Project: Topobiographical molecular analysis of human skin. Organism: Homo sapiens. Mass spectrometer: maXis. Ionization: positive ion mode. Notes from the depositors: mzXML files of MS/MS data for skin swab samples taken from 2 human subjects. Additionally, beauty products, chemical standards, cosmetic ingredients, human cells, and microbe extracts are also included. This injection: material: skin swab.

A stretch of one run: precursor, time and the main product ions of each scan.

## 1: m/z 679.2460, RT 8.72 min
[677.6283,42]  [677.4977,50]  [675.4893,67]  [556.8218,42]  [366.1372,198]  [365.1328,999]  [339.1007,61]  [338.1064,160]  [337.1024,532]  [233.1745,63].

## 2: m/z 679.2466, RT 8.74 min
[677.4474,92]  [414.3857,54]  [377.2330,51]  [366.1355,357]  [365.1329,999]  [339.1077,77]  [338.1061,144]  [337.1020,653]  [335.2068,57]  [283.2614,100].

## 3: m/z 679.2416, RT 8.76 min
[677.4673,104]  [676.6041,78]  [367.1288,51]  [366.1380,200]  [365.1341,999]  [338.1061,67]  [337.1021,812]  [283.2631,87]  [267.1545,65]  [117.0876,82].

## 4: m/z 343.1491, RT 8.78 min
[341.2657,170]  [341.1692,83]  [261.1099,69]  [225.1394,80]  [211.1260,72]  [164.0781,123]  [163.0737,999]  [154.9997,76]  [105.0690,69]  [105.0320,344].

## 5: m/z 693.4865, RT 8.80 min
[693.4921,999]  [691.4830,144]  [655.4961,92]  [507.3896,80]  [441.6794,86]  [416.3120,83]  [381.1033,132]  [366.1556,80]  [211.2096,80]  [137.0915,110].

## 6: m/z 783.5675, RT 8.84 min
[783.5707,548]  [781.5983,475]  [781.0909,999]  [780.5904,646]  [768.5981,225]  [365.1335,380]  [260.2368,176]  [173.1510,181]  [117.0900,154]  [115.1111,142].

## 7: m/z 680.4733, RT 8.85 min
[664.4552,256]  [663.4506,540]  [495.2604,134]  [439.1984,182]  [384.1411,75]  [383.1366,195]  [366.1381,314]  [365.1328,999]  [338.1051,85]  [337.1024,523].

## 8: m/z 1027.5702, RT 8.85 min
[1023.7505,68]  [686.4330,68]  [685.4263,106]  [573.4094,95]  [495.2672,66]  [366.1346,227]  [365.1338,999]  [318.1765,77]  [317.1721,75]  [233.0779,71].

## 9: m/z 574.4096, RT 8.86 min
[574.4106,999]  [538.4090,181]  [365.1345,617]  [337.1010,771]  [317.1709,188]  [295.2241,228]  [277.2101,235]  [275.1671,201]  [261.1078,275]  [227.2025,288].

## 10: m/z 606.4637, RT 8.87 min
[606.4677,999]  [600.9272,162]  [598.9578,195]  [598.4552,170]  [597.9500,335]  [423.3557,230]  [366.1341,220]  [365.1370,409]  [267.1541,200]  [173.1521,198].

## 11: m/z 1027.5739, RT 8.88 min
[1027.5842,41]  [687.4544,47]  [686.4390,51]  [685.4352,126]  [664.4574,48]  [663.4493,35]  [575.4493,36]  [495.2630,51]  [366.1370,237]  [365.1346,999].

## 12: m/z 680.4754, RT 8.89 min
[664.4528,373]  [663.4500,700]  [495.2647,163]  [439.2021,605]  [383.1389,319]  [366.1393,180]  [365.1336,999]  [338.1082,112]  [337.1039,344]  [327.0757,122].

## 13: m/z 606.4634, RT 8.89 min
[606.4664,999]  [600.4255,176]  [598.9637,226]  [598.4568,217]  [597.9542,289]  [366.1364,114]  [365.1347,465]  [173.1529,255]  [117.0918,203]  [115.1119,212].

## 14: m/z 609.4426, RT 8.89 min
[609.4457,999]  [607.4683,594]  [606.9681,646]  [606.4684,883]  [598.4561,438]  [597.9520,461]  [577.4811,249]  [423.3602,290]  [365.1349,264]  [295.2242,397].

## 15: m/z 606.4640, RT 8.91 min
[606.4689,999]  [600.4392,86]  [598.9578,84]  [598.4553,273]  [597.9549,377]  [366.1353,145]  [365.1369,230]  [267.1548,84]  [231.1909,91]  [173.1539,149].

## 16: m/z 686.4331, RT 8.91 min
[686.4429,999]  [683.4806,266]  [669.4876,189]  [666.4714,203]  [665.4509,322]  [441.2130,203]  [381.2478,203]  [359.2156,203]  [321.2457,224]  [162.1368,210].

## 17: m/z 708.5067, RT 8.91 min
[708.5084,225]  [665.4619,116]  [664.4478,135]  [663.4554,274]  [495.2633,116]  [439.2057,258]  [383.1405,142]  [366.1375,414]  [365.1352,999]  [327.0776,199].

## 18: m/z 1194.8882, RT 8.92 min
[1194.8988,999]  [573.4083,90]  [536.5723,90]  [536.3950,93]  [535.3959,295]  [534.3895,149]  [531.4062,149]  [307.2669,76]  [289.1668,76]  [221.2247,81].

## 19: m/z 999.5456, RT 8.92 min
[687.4331,27]  [686.4365,68]  [685.4354,164]  [665.4630,31]  [664.4559,39]  [663.4511,33]  [439.2110,19]  [339.1093,53]  [338.1057,254]  [337.1035,999].

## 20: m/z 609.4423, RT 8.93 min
[609.4474,849]  [607.9408,250]  [607.4696,589]  [606.9687,942]  [606.4677,999]  [600.4393,554]  [598.4515,419]  [597.9541,238]  [365.1274,225]  [173.1513,394].

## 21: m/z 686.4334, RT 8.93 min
[686.4366,999]  [684.5051,98]  [666.4528,119]  [665.4601,154]  [609.3924,126]  [380.2548,95]  [365.1318,123]  [329.0873,147]  [264.8647,98]  [199.1084,98].

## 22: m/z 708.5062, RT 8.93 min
[708.5142,339]  [664.4581,214]  [663.4536,334]  [495.2629,109]  [439.2031,235]  [383.1391,233]  [367.1400,130]  [366.1375,354]  [365.1347,999]  [327.0759,124].

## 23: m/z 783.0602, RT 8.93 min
[783.0688,690]  [781.0941,760]  [780.5945,999]  [677.4457,79]  [365.1368,137]  [255.2327,85]  [231.1950,124]  [173.1529,174]  [117.0874,164]  [115.1092,160].

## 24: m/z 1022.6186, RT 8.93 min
[686.4430,97]  [685.4357,219]  [664.4583,166]  [663.4543,365]  [551.3263,127]  [496.2702,159]  [495.2638,508]  [439.2019,149]  [366.1386,101]  [365.1345,999].

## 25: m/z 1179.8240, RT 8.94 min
[1179.8352,265]  [685.4352,203]  [664.4501,147]  [521.2169,119]  [520.4044,106]  [519.4054,258]  [518.3881,500]  [517.3843,999]  [234.1146,91]  [233.1148,847].

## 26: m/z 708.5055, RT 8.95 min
[708.5108,247]  [665.4594,94]  [664.4512,131]  [663.4549,361]  [495.2641,214]  [439.2026,212]  [383.1396,201]  [366.1359,169]  [365.1349,999]  [327.0788,137].

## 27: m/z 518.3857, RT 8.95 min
[518.3889,999]  [515.3721,369]  [352.3307,159]  [312.2268,181]  [234.1196,254]  [233.1142,746]  [212.1324,232]  [195.1447,159]  [131.1038,181]  [105.0690,166].

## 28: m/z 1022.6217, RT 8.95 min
[686.4297,79]  [685.4382,122]  [664.4520,187]  [663.4526,312]  [551.3297,122]  [496.2661,122]  [495.2664,261]  [439.2028,136]  [366.1376,82]  [365.1350,999].

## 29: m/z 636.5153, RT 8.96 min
[634.4387,175]  [584.4672,187]  [583.4761,305]  [431.3919,223]  [414.3788,386]  [413.3784,999]  [396.3700,300]  [395.3629,926]  [189.1123,256]  [95.0840,183].

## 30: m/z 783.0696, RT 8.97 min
[783.0709,616]  [781.0946,890]  [780.5947,999]  [365.1335,160]  [337.1044,225]  [231.1937,123]  [174.1565,93]  [173.1553,205]  [117.0877,95]  [115.1123,195].

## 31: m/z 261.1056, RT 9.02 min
[261.1067,999]  [209.1502,100]  [191.1436,64]  [135.0829,64]  [134.9997,70]  [133.9668,75]  [127.0739,61]  [113.0591,67]  [107.9784,61]  [107.0837,64].

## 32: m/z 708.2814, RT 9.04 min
[705.5327,41]  [705.4879,42]  [704.6392,46]  [663.4487,94]  [440.2057,50]  [439.2006,94]  [384.2185,48]  [383.1389,82]  [366.1358,178]  [365.1349,999].

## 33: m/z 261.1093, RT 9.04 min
[261.1088,999]  [246.1366,41]  [227.1673,38]  [225.1470,66]  [207.1376,106]  [189.1148,43]  [149.0963,45]  [137.1006,40]  [125.0936,47]  [123.0629,45].

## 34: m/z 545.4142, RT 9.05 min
[545.4152,999]  [337.1032,339]  [263.1525,78]  [251.0112,81]  [191.1465,78]  [167.1443,88]  [164.1148,85]  [158.9602,78]  [155.1135,85]  [141.1128,75].

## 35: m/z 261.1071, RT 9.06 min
[261.1081,999]  [259.0996,102]  [242.1515,50]  [227.1665,43]  [225.1451,45]  [223.1687,57]  [209.1662,52]  [207.1397,90]  [163.0037,45].

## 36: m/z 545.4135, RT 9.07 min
[537.1232,433]  [509.2100,466]  [336.9695,999]  [283.1404,433]  [261.0370,900]  [223.0348,400]  [222.0681,633]  [155.0415,433]  [153.0186,400]  [105.0248,400].

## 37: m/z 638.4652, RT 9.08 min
[636.7340,175]  [636.2371,506]  [635.7343,941]  [635.2322,999]  [627.2260,187]  [626.7246,205]  [411.1948,129]  [231.1006,158]  [173.0818,140]  [117.0445,152].

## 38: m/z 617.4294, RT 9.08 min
[615.2734,422]  [615.2077,999]  [599.2094,563]  [579.2262,535]  [415.1659,436]  [364.9982,478]  [336.9606,535]  [334.0330,464]  [321.1364,408]  [309.1526,563].

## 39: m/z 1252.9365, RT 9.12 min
[1252.9445,999]  [1250.9198,134]  [1249.9072,150]  [1207.6205,139]  [642.9450,144]  [634.9554,187]  [633.8442,150]  [422.0131,139]  [290.9159,139]  [173.0179,230].

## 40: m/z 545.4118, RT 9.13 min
[509.0450,576]  [507.0356,538]  [478.9996,692]  [364.8456,807]  [336.8374,557]  [288.9575,538]  [260.9368,999]  [242.8991,519]  [193.9276,557]  [180.0060,557].

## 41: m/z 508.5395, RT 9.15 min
[507.0345,634]  [506.9952,788]  [491.0348,500]  [364.8486,557]  [336.8340,999]  [256.0540,826]  [254.0406,519]  [221.2723,500]  [192.9680,711]  [186.0413,538].

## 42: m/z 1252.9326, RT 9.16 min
[1249.9364,880]  [1249.8678,761]  [1248.7946,666]  [714.9411,642]  [459.9641,642]  [440.8797,571]  [295.0274,808]  [232.8850,999]  [193.9382,642]  [115.0184,571].

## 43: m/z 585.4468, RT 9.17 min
[582.9966,98]  [412.0336,384]  [411.0287,999]  [397.0301,130]  [294.9525,181]  [292.9681,93]  [252.9893,105]  [194.9408,78]  [116.9981,78]  [110.9895,110].

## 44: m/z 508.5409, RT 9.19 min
[464.9921,999]  [290.9137,727]  [285.0623,636]  [270.0945,696]  [269.0298,757]  [220.9757,848]  [182.9819,878]  [160.9507,606]  [109.0113,727]  [89.0016,696].

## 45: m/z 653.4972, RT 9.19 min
[650.9534,83]  [379.9346,101]  [378.9395,164]  [370.9391,191]  [361.9470,143]  [360.9427,335]  [337.8349,101]  [336.8316,999]  [307.0122,123]  [118.9882,86].

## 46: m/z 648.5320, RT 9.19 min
[646.9608,266]  [645.9550,136]  [644.9871,127]  [644.9517,182]  [631.0003,185]  [337.8365,121]  [336.8322,999]  [323.0325,263]  [232.9921,136]  [116.9962,115].

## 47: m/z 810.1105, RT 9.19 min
[808.0336,228]  [807.8798,95]  [806.9221,125]  [806.8757,145]  [365.8394,178]  [364.8404,553]  [284.0328,196]  [283.0323,999]  [173.0115,97]  [115.0191,91].

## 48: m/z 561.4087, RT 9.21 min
[558.9899,999]  [558.9387,406]  [517.9523,333]  [383.0307,319]  [262.9569,319]  [196.8569,420]  [194.9682,348]  [148.9355,348]  [107.8772,319]  [98.9665,377].

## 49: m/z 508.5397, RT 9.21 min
[506.9930,560]  [504.9683,779]  [469.9576,659]  [337.8229,600]  [301.0267,520]  [260.8963,500]  [256.0541,999]  [198.1836,479]  [111.0312,500]  [102.0093,600].

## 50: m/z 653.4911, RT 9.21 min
[650.9469,68]  [649.9531,68]  [634.9954,68]  [378.9367,77]  [370.9362,97]  [337.8358,454]  [336.8320,999]  [295.9794,65]  [213.9774,75]  [181.0087,75].

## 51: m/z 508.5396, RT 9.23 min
[506.9863,693]  [504.9856,489]  [364.8419,652]  [266.9435,469]  [256.0599,999]  [240.0473,469]  [225.9999,550]  [114.9605,489]  [113.9962,510]  [96.9857,510].

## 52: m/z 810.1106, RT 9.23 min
[808.0327,343]  [807.8996,87]  [806.9879,95]  [806.9203,89]  [777.9882,87]  [365.8441,225]  [364.8420,999]  [284.0367,134]  [283.0349,459]  [162.9497,85].

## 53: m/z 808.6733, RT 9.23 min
[805.0116,230]  [804.0453,165]  [364.8417,999]  [284.0371,216]  [283.0340,963]  [232.9862,169]  [231.0026,176]  [174.9878,133]  [173.0112,216]  [116.9967,162].

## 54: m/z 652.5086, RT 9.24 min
[650.9778,168]  [411.0305,464]  [379.9421,176]  [378.9458,228]  [360.9499,223]  [337.8343,262]  [336.8327,999]  [296.9280,152]  [266.9409,129]  [124.9927,110].

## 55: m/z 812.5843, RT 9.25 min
[810.4600,139]  [809.9720,299]  [809.4598,355]  [809.0469,170]  [809.0252,168]  [808.9630,430]  [808.0327,152]  [365.8430,170]  [364.8418,999]  [283.0381,361].

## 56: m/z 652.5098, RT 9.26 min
[650.9956,93]  [411.0329,209]  [379.9415,74]  [378.9469,114]  [360.9449,110]  [337.8422,204]  [336.8339,999]  [266.9423,98]  [232.9821,71]  [230.9451,62].

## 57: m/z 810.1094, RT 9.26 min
[808.0391,581]  [807.9488,140]  [806.9416,100]  [365.8460,285]  [364.8409,999]  [336.8327,131]  [284.0359,128]  [283.0342,883]  [232.0104,110]  [123.0176,98].

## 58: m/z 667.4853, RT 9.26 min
[665.4789,183]  [664.9766,367]  [664.4790,708]  [663.9797,999]  [655.9730,136]  [655.4752,209]  [364.8437,149]  [154.9821,136]  [116.9966,247]  [115.0198,259].

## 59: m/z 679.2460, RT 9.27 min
[676.9420,128]  [663.9122,58]  [365.8432,383]  [364.8416,999]  [338.8434,55]  [337.8365,114]  [336.8335,517]  [283.0327,157]  [174.0170,52]  [166.9747,58].

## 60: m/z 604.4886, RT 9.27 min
[602.9677,200]  [600.9667,214]  [397.0551,174]  [396.0485,283]  [395.0518,603]  [381.0337,167]  [365.8438,291]  [364.8414,999]  [260.9004,167]  [227.0172,142].

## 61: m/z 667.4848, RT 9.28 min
[665.9779,103]  [665.4785,126]  [664.9802,371]  [664.4796,792]  [663.9755,999]  [656.4722,126]  [655.9725,98]  [655.4751,130]  [173.0134,124]  [116.9957,93].

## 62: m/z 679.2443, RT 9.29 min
[676.9377,93]  [676.0586,84]  [366.8534,71]  [365.8445,273]  [364.8424,999]  [360.9531,62]  [337.8322,86]  [336.8336,624]  [284.0341,91]  [283.0345,74].

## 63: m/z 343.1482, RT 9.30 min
[308.9688,79]  [274.9907,86]  [220.9648,66]  [176.9813,83]  [164.9469,63]  [163.9497,159]  [162.9435,999]  [124.9960,79]  [105.9522,73]  [104.9467,218].

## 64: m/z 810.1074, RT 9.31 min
[808.0399,974]  [806.9399,113]  [498.9443,212]  [364.8432,574]  [336.8308,218]  [284.0378,218]  [283.0352,999]  [173.0139,232]  [116.9939,228]  [115.0210,107].

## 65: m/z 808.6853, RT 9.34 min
[800.9590,105]  [364.8407,158]  [309.0246,112]  [284.0364,172]  [283.0355,999]  [271.9722,103]  [232.9865,107]  [231.0061,164]  [173.0137,191]  [115.0160,103].

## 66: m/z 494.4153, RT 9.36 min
[475.0229,87]  [297.0362,171]  [193.9698,143]  [192.9655,999]  [174.9693,395]  [162.9404,140]  [147.0003,143]  [132.9941,335]  [130.9825,140]  [104.9844,140].

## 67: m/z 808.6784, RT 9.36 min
[807.0399,93]  [800.9553,91]  [498.9360,88]  [364.8410,85]  [284.0354,300]  [283.0336,999]  [231.0083,112]  [213.9864,106]  [173.0132,297]  [116.9980,121].

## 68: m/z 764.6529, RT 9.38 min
[763.0406,260]  [762.0432,253]  [761.9733,201]  [761.9285,221]  [760.9476,260]  [484.8934,214]  [284.0417,337]  [283.0349,999]  [260.8987,195]  [124.9578,195].

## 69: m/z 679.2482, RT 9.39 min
[677.4627,26]  [676.9750,39]  [675.9373,35]  [366.8471,35]  [365.8443,274]  [364.8411,999]  [338.8307,27]  [337.8366,111]  [336.8326,476]  [283.0324,30].

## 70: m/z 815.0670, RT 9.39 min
[813.4490,119]  [812.9832,376]  [812.4434,531]  [811.9363,999]  [811.4415,955]  [810.9587,190]  [810.4665,108]  [365.8441,79]  [364.8426,197]  [115.0170,82].

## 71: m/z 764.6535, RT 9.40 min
[763.0413,135]  [762.9500,191]  [762.0372,184]  [743.9706,151]  [524.9421,141]  [462.9370,155]  [307.0219,122]  [284.0386,207]  [283.0339,999]  [266.9428,131].

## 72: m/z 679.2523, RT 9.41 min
[677.0001,40]  [676.9799,36]  [366.8487,51]  [365.8438,246]  [364.8408,999]  [337.8322,96]  [336.8333,450]  [283.0352,36]  [266.9498,38]  [173.0144,39].

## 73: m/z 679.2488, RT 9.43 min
[676.9895,36]  [676.9088,24]  [366.8475,31]  [365.8453,281]  [364.8426,999]  [337.8331,144]  [336.8340,483]  [283.0338,27]  [256.0251,27]  [116.9955,25].

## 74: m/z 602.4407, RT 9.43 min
[599.9760,236]  [567.0026,188]  [365.8464,439]  [364.8441,999]  [318.9276,179]  [317.9186,183]  [316.9185,594]  [309.0389,159]  [262.9112,159]  [176.9788,135].

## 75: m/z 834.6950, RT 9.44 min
[832.9831,159]  [832.9329,324]  [832.0130,173]  [364.8381,262]  [336.8355,140]  [311.0449,199]  [310.0330,184]  [309.0306,999]  [173.0104,162]  [107.0023,166].

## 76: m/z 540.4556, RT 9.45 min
[494.9928,70]  [212.9678,49]  [211.9674,142]  [210.9636,999]  [194.9842,58]  [193.9682,73]  [192.9673,289]  [174.9724,93]  [132.9922,113]  [98.9642,84].

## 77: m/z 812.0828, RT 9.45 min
[810.4697,227]  [809.9688,555]  [809.4682,915]  [809.0367,200]  [808.9676,999]  [808.0378,340]  [284.0370,251]  [283.0355,600]  [173.0162,207]  [116.9957,154].

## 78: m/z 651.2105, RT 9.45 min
[648.9467,121]  [647.9884,47]  [646.9747,47]  [378.9434,258]  [360.9457,82]  [342.9541,50]  [337.8364,193]  [336.8347,999]  [294.9530,71]  [278.9388,46].

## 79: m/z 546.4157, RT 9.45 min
[531.0136,568]  [526.9821,686]  [337.8382,627]  [336.8382,647]  [303.0389,529]  [246.9861,470]  [242.9828,627]  [232.9316,999]  [214.9655,549]  [158.9537,529].

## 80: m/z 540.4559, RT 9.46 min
[538.1063,77]  [505.0220,55]  [260.9016,58]  [211.9630,137]  [210.9631,999]  [192.9659,256]  [174.9696,118]  [132.9909,90]  [130.9806,63]  [128.9492,63].

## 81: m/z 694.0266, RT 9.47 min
[689.9741,807]  [684.4698,534]  [376.9367,479]  [358.9299,452]  [309.0281,999]  [281.0221,602]  [275.9903,452]  [260.8997,492]  [255.0255,944]  [173.0163,506].

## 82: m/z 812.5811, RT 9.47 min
[810.9670,291]  [810.4638,302]  [810.0335,191]  [809.9646,689]  [809.4667,763]  [809.0405,225]  [808.9656,999]  [283.0338,497]  [231.0094,165]  [173.0141,227].

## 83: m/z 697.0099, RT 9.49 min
[695.4495,762]  [694.9647,142]  [694.4709,227]  [693.9778,320]  [693.4753,999]  [692.9771,542]  [684.9756,144]  [376.9286,94]  [173.0129,150]  [116.9966,78].

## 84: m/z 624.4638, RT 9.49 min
[588.9754,687]  [406.0201,687]  [336.8339,854]  [309.0316,583]  [295.9556,937]  [294.9589,999]  [232.9832,916]  [186.9425,958]  [173.0119,583]  [132.9945,562].

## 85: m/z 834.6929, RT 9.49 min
[833.0063,142]  [832.9324,126]  [831.9769,142]  [831.9388,122]  [830.9300,150]  [518.9807,150]  [364.8506,126]  [311.0411,225]  [310.0317,162]  [309.0305,999].

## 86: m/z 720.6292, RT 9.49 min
[718.9384,260]  [718.0443,214]  [717.9936,247]  [717.9518,231]  [716.9704,214]  [716.9485,267]  [380.8060,241]  [336.8328,191]  [307.0124,211]  [283.0351,999].

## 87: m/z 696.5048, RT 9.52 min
[694.9661,101]  [694.4775,140]  [693.9776,466]  [693.4765,999]  [692.9770,749]  [684.9659,98]  [684.4656,89]  [231.0079,69]  [173.0135,101]  [116.9962,65].

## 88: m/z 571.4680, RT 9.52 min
[413.0336,82]  [412.0345,562]  [411.0302,999]  [364.8414,102]  [336.8309,290]  [264.9208,74]  [194.9788,108]  [194.9494,114]  [146.9990,91]  [125.0337,74].

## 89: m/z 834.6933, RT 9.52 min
[832.9939,133]  [832.9183,125]  [832.0169,187]  [831.9460,121]  [830.9285,211]  [521.0297,121]  [364.8457,137]  [310.0295,199]  [309.0908,133]  [309.0285,999].

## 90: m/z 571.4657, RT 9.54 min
[413.0415,198]  [412.0321,587]  [411.0290,999]  [410.8630,115]  [364.8424,250]  [336.8349,270]  [220.9695,115]  [217.0180,119]  [132.9942,159]  [90.9037,107].

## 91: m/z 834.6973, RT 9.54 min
[832.0011,158]  [831.9201,184]  [830.9517,168]  [678.9261,111]  [669.0545,124]  [526.9118,111]  [310.0326,309]  [309.0290,999]  [276.9946,114]  [121.0023,148].

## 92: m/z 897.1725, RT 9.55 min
[894.9620,519]  [893.9934,623]  [428.9433,506]  [337.8351,519]  [283.0337,999]  [232.9879,545]  [231.0079,960]  [173.0126,804]  [116.9952,739]  [116.0212,610].

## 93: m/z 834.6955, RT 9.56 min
[832.9373,100]  [832.0061,144]  [831.9340,141]  [830.9239,155]  [830.4349,89]  [439.0086,89]  [310.0327,177]  [309.0303,999]  [118.9889,100]  [109.0120,125].

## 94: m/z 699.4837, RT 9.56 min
[697.9286,772]  [696.9587,263]  [696.4506,441]  [695.9537,999]  [695.4523,807]  [309.0273,67]  [242.9825,66]  [173.0136,63]  [162.9449,103]  [115.0193,71].

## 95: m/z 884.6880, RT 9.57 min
[882.9816,999]  [881.9582,638]  [630.9097,118]  [628.8950,172]  [604.9929,147]  [364.8431,125]  [309.0331,129]  [269.0364,168]  [227.0160,483]  [173.0160,136].

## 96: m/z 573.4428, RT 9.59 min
[571.2142,295]  [412.7918,135]  [392.7278,160]  [365.9893,202]  [364.9900,999]  [336.9674,999]  [261.0371,160]  [261.0034,466]  [232.9803,160]  [177.0447,145].

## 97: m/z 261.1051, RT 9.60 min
[259.1678,392]  [226.0587,411]  [225.0582,686]  [209.0689,999]  [207.0544,372]  [191.0678,451]  [174.9641,803]  [169.0181,392]  [167.0393,431]  [161.0642,411].

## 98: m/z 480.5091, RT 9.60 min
[442.1223,599]  [435.1946,874]  [344.0942,575]  [336.9835,999]  [283.0743,599]  [194.0799,724]  [155.0444,799]  [141.0550,549]  [96.0525,475]  [95.0460,549].

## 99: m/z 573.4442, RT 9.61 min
[364.9885,409]  [337.9656,280]  [336.9668,999]  [325.0938,235]  [297.1091,204]  [261.0473,227]  [261.0039,507]  [250.8022,204]  [205.0608,204]  [105.0269,189].

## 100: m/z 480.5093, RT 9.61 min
[465.1942,474]  [437.1657,423]  [435.1915,389]  [285.1543,423]  [283.0494,457]  [257.8218,389]  [256.1600,576]  [158.9041,389]  [141.0572,999]  [119.0320,423].

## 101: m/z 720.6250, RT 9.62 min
[718.3342,375]  [717.3364,124]  [717.2465,124]  [685.3043,81]  [323.1256,79]  [307.1394,294]  [284.1508,207]  [283.1479,999]  [239.0519,85]  [117.0436,85].

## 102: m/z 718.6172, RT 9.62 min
[716.3208,100]  [716.2311,100]  [715.2616,155]  [336.9648,109]  [309.1545,281]  [308.1391,142]  [307.1371,465]  [284.1499,160]  [283.1486,999]  [245.1270,100].

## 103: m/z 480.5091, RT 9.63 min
[480.5119,999]  [465.3840,77]  [435.3637,108]  [337.0984,77]  [256.2607,85]  [239.1481,79]  [141.1104,198]  [130.1201,56]  [116.1090,63]  [102.0932,63].

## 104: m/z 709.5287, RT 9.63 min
[709.5311,100]  [379.2499,15]  [368.1439,15]  [367.1383,73]  [366.1371,262]  [365.1351,999]  [310.2806,26]  [309.2785,105]  [227.2038,18]  [121.0995,17].

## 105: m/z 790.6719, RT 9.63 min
[790.6777,999]  [788.6705,170]  [788.5781,182]  [787.5791,166]  [475.2670,151]  [405.3242,131]  [333.1966,131]  [311.2905,190]  [310.2773,139]  [309.2778,785].

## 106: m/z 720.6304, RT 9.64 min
[720.6337,844]  [718.6147,375]  [717.5109,210]  [381.1068,203]  [323.2597,124]  [307.2643,446]  [285.2664,165]  [284.2679,228]  [283.2618,999]  [173.1545,114].

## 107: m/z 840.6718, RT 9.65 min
[840.6677,999]  [839.1291,379]  [838.6339,453]  [837.7224,181]  [837.6526,201]  [836.7120,245]  [681.6226,194]  [680.6143,655]  [365.1311,327]  [227.1986,368].

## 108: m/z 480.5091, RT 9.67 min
[480.5107,999]  [435.3673,65]  [337.0988,64]  [257.2832,45]  [256.2648,53]  [202.1974,44]  [177.1259,67]  [141.1118,158]  [134.0934,56]  [112.0845,44].

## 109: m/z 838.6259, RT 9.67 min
[836.7001,261]  [835.7025,469]  [834.6946,626]  [680.6125,334]  [311.2882,288]  [310.2822,450]  [309.2762,999]  [227.1992,688]  [173.1514,200]  [115.1110,246].

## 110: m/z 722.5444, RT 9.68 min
[722.5512,646]  [720.6292,596]  [720.5416,127]  [719.8796,173]  [719.6193,123]  [718.6132,149]  [381.1071,188]  [284.2638,350]  [283.2608,999]  [173.1482,134].

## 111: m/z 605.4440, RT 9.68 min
[603.7941,132]  [603.4598,135]  [600.0952,122]  [599.7651,146]  [598.1155,119]  [366.1359,432]  [365.1334,999]  [267.1600,146]  [265.1374,203]  [261.1089,289].

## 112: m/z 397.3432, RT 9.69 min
[397.3421,999]  [395.3615,376]  [338.1025,103]  [255.2056,56]  [217.0838,63]  [195.1205,96]  [175.1496,56]  [147.1144,65]  [141.0704,56]  [139.0540,58].

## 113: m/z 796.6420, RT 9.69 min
[796.6413,999]  [794.6796,168]  [792.7100,256]  [486.2909,130]  [483.3713,119]  [397.3465,165]  [228.2007,134]  [227.1993,708]  [199.1141,145]  [175.1338,145].

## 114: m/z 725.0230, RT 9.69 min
[725.0280,722]  [723.0552,862]  [722.6335,140]  [722.5516,999]  [721.6301,198]  [721.3237,142]  [381.1102,313]  [284.2662,211]  [283.2618,208]  [173.1517,150].

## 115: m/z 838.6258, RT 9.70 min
[838.6344,945]  [835.6994,305]  [835.5707,201]  [834.7045,293]  [680.6167,262]  [662.6033,370]  [310.2794,255]  [309.2763,999]  [227.1981,382]  [117.0934,177].

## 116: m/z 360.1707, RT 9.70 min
[343.1809,21]  [269.8646,21]  [195.1448,22]  [191.0093,23]  [164.0782,116]  [163.0740,999]  [139.1126,18]  [106.0351,31]  [105.0326,355]  [87.0676,22].

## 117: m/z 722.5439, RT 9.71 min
[722.5480,999]  [720.6348,742]  [720.5505,164]  [719.6206,134]  [719.5438,130]  [714.5398,171]  [381.1057,165]  [307.2596,174]  [284.2640,199]  [283.2616,819].

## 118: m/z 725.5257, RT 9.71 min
[725.5349,999]  [723.5576,500]  [723.0539,792]  [722.5507,830]  [721.6403,142]  [714.0503,109]  [381.1123,106]  [283.2611,100]  [173.1532,118]  [115.1115,127].
